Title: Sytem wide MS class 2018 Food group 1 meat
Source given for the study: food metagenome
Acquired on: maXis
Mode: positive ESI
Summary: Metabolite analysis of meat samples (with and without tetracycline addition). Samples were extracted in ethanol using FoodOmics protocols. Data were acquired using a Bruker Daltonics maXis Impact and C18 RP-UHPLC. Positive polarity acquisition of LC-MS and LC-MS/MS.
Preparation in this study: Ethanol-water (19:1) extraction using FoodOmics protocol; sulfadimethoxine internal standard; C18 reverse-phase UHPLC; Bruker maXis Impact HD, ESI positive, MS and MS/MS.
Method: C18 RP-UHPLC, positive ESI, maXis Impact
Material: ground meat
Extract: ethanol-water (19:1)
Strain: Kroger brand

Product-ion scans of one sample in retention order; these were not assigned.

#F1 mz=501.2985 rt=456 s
   peak_mz     Height
---------------------
   120.966         65
   145.997         22
   195.004        147
   341.305        458
   342.308         50
   381.297         52
   382.306         20
   443.254        127
   461.264       1000
   462.270        158

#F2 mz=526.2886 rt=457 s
   peak_mz     Height
---------------------
   104.108        132
   125.001         48
   167.980         62
   184.074       1000
   185.078         67
   341.303         68
   465.237        214
   506.361         52
   524.367        166
   526.288        106

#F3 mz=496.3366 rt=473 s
   peak_mz     Height
---------------------
   216.063         40
   321.337         81
   324.327        101
   355.321        621
   356.326        224
   357.324         66
   496.330       1000

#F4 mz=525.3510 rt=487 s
   peak_mz     Height
---------------------
   184.073         86
   525.351       1000

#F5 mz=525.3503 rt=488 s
   peak_mz     Height
---------------------
   184.073        140
   323.201         36
   525.352       1000

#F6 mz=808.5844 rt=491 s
   peak_mz     Height
---------------------
   146.982        871
   184.075        259
   603.536        270
   604.541        220
   625.521        724
   626.520        229
   749.509        591
   750.508        342
   751.515        101
   808.579       1000

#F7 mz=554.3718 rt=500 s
   peak_mz     Height
---------------------
   104.107         49
   184.074        675
   299.196        250
   534.397         57
   552.407        142
   554.371       1000

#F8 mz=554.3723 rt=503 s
   peak_mz     Height
---------------------
   104.107         13
   184.075         23
   299.198         48
   340.320         29
   552.413         11
   554.373       1000

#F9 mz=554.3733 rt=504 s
   peak_mz     Height
---------------------
   299.199         15
   340.322         15
   554.374       1000

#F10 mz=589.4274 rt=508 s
   peak_mz     Height
---------------------
   587.551       1000
   589.430        541

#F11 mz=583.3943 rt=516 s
   peak_mz     Height
---------------------
   583.394       1000

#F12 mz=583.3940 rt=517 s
   peak_mz     Height
---------------------
   583.395       1000
   583.510          8
   583.813          9

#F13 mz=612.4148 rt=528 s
   peak_mz     Height
---------------------
   135.003         14
   563.327         20
   566.252         14
   612.414       1000

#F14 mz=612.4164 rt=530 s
   peak_mz     Height
---------------------
   301.219          7
   612.415       1000

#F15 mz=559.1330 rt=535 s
   peak_mz     Height
---------------------
   517.327         55
   559.133       1000

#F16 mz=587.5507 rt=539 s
   peak_mz     Height
---------------------
   305.248        101
   306.273         37
   362.140         30
   587.549       1000

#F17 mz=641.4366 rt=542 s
   peak_mz     Height
---------------------
   641.437       1000

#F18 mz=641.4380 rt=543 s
   peak_mz     Height
---------------------
   641.104          7
   641.274         11
   641.330         12
   641.438       1000

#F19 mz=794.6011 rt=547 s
   peak_mz     Height
---------------------
   125.000         41
   184.075       1000
   185.078         69
   605.556         79
   606.561        216
   607.568         70
   794.595         78

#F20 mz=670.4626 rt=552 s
   peak_mz     Height
---------------------
   670.461       1000
   670.961        611

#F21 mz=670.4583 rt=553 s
   peak_mz     Height
---------------------
   670.460       1000

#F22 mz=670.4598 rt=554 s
   peak_mz     Height
---------------------
   200.953         12
   670.459       1000

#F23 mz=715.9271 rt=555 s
   peak_mz     Height
---------------------
   126.055        337
   138.055        289
   144.066        216
   184.075       1000
   186.077        496
   204.090        471
   264.270        593
   265.275        170
   282.282        136
   520.515        267

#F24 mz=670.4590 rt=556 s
   peak_mz     Height
---------------------
   670.459       1000

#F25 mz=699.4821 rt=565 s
   peak_mz     Height
---------------------
   226.955         20
   699.479       1000

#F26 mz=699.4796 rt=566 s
   peak_mz     Height
---------------------
   226.955         16
   699.482       1000

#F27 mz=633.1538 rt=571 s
   peak_mz     Height
---------------------
   633.152       1000

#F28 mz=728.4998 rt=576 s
   peak_mz     Height
---------------------
   184.074        314
   320.869         48
   339.291        207
   728.503       1000

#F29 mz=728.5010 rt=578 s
   peak_mz     Height
---------------------
   184.075         75
   339.290         47
   728.501       1000

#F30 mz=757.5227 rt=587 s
   peak_mz     Height
---------------------
   125.000         39
   184.074       1000
   185.077         54
   402.242         25
   757.523        286

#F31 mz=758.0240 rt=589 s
   peak_mz     Height
---------------------
   184.074       1000
   481.228         22
   758.025        443

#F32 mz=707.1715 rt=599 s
   peak_mz     Height
---------------------
   200.950         24
   707.172       1000

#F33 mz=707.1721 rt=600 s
   peak_mz     Height
---------------------
   200.956         20
   707.172       1000

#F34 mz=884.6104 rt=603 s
   peak_mz     Height
---------------------
   184.076         21
   216.923         20
   305.981         25
   766.575         34
   818.614         19
   881.755         40
   884.613       1000

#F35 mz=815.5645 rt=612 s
   peak_mz     Height
---------------------
    86.099         55
   146.982         43
   184.075       1000
   185.078         56
   208.000        111
   759.544         31
   812.541         33
   812.615         54
   813.631         39
   815.565        415

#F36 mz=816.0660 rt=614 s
   peak_mz     Height
---------------------
   184.075       1000
   185.077         50
   207.998         79
   216.922         35
   671.507         39
   759.535         57
   812.616         49
   813.620         40
   814.548         58
   816.068        653

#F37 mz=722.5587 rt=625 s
   peak_mz     Height
---------------------
   158.966         20
   184.075         30
   216.925         21
   218.921         15
   226.954         32
   284.822         17
   346.792         17
   720.504         26
   722.557       1000

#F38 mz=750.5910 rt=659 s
   peak_mz     Height
---------------------
   750.590       1000

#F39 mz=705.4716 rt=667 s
   peak_mz     Height
---------------------
    90.978         28
   200.953         20
   226.952         37
   317.879         25
   637.484       1000
   638.488        351
   639.486        100

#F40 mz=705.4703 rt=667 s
   peak_mz     Height
---------------------
    90.977         45
   200.952         42
   226.953         48
   637.484       1000
   638.486        508
   639.489        108

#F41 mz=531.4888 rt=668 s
   peak_mz     Height
---------------------
    90.978         43
   158.966        106
   195.971         24
   226.954         74
   531.489       1000

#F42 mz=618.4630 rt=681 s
   peak_mz     Height
---------------------
   455.978         98
   475.989        129
   477.993        187
   540.010        412
   558.017        116
   560.503       1000
   561.510        344
   562.516        131
   615.579        106
   616.585        152

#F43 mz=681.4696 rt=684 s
   peak_mz     Height
---------------------
    90.977         33
   216.919         24
   220.948         23
   613.483       1000
   614.488        360
   615.494        112
   679.470         27

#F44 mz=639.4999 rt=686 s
   peak_mz     Height
---------------------
   200.952         51
   226.953         47
   639.500       1000

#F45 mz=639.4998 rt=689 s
   peak_mz     Height
---------------------
   639.498       1000

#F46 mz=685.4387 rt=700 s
   peak_mz     Height
---------------------
   226.952          5
   685.439       1000

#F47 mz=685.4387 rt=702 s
   peak_mz     Height
---------------------
   685.438       1000

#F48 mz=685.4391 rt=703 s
   peak_mz     Height
---------------------
   685.439       1000

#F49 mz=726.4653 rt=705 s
   peak_mz     Height
---------------------
   685.439       1000
   686.443        488
   687.446        100

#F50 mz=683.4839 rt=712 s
   peak_mz     Height
---------------------
    90.977         28
   615.499       1000
   616.502        488
   617.502         90

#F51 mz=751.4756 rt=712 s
   peak_mz     Height
---------------------
    90.977         54
   615.497       1000
   616.503        588
   617.507        103

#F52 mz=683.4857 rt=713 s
   peak_mz     Height
---------------------
    90.978         40
   615.499       1000
   616.501        432
   617.509        121

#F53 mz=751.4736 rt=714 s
   peak_mz     Height
---------------------
   615.499       1000
   616.502        478
   617.511        102
   618.507         20

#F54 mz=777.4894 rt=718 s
   peak_mz     Height
---------------------
   158.966         20
   641.515       1000
   642.517        384
   643.526        107

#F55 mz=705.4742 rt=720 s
   peak_mz     Height
---------------------
   641.516       1000
   642.520        312
   690.787         49
   705.465        313

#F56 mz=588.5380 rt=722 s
   peak_mz     Height
---------------------
   310.314         35
   588.536       1000

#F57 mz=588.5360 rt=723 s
   peak_mz     Height
---------------------
   587.553        101
   588.535       1000

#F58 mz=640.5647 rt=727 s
   peak_mz     Height
---------------------
   311.296         50
   640.566       1000

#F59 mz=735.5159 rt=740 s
   peak_mz     Height
---------------------
   226.949         62
   667.530       1000
   668.533        493
   669.533        105

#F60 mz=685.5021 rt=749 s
   peak_mz     Height
---------------------
    90.979         33
   301.216         34
   617.513       1000
   618.515        405
   619.517         77

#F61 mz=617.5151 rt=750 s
   peak_mz     Height
---------------------
   393.963         74
   455.995        104
   477.987         96
   540.004        193
   615.579        304
   617.514       1000

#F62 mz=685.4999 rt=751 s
   peak_mz     Height
---------------------
    90.977         54
   327.231         24
   617.513       1000
   618.515        440
   619.521         85

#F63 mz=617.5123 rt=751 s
   peak_mz     Height
---------------------
   540.004        289
   558.018        118
   615.583        408
   617.511       1000

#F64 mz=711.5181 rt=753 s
   peak_mz     Height
---------------------
    90.977         39
   643.529       1000
   644.535        497
   645.535        101
   709.171         23

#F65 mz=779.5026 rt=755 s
   peak_mz     Height
---------------------
   643.529       1000
   644.536        468
   645.540        107

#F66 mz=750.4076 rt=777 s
   peak_mz     Height
---------------------
   709.382       1000
   710.384        571
   711.381        509
   712.382        196

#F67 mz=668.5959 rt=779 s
   peak_mz     Height
---------------------
   226.951         59
   311.294         54
   668.595       1000

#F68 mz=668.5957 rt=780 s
   peak_mz     Height
---------------------
   311.297         24
   668.595       1000

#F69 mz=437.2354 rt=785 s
   peak_mz     Height
---------------------
   184.888        105
   435.180         54
   435.225        128
   437.237       1000
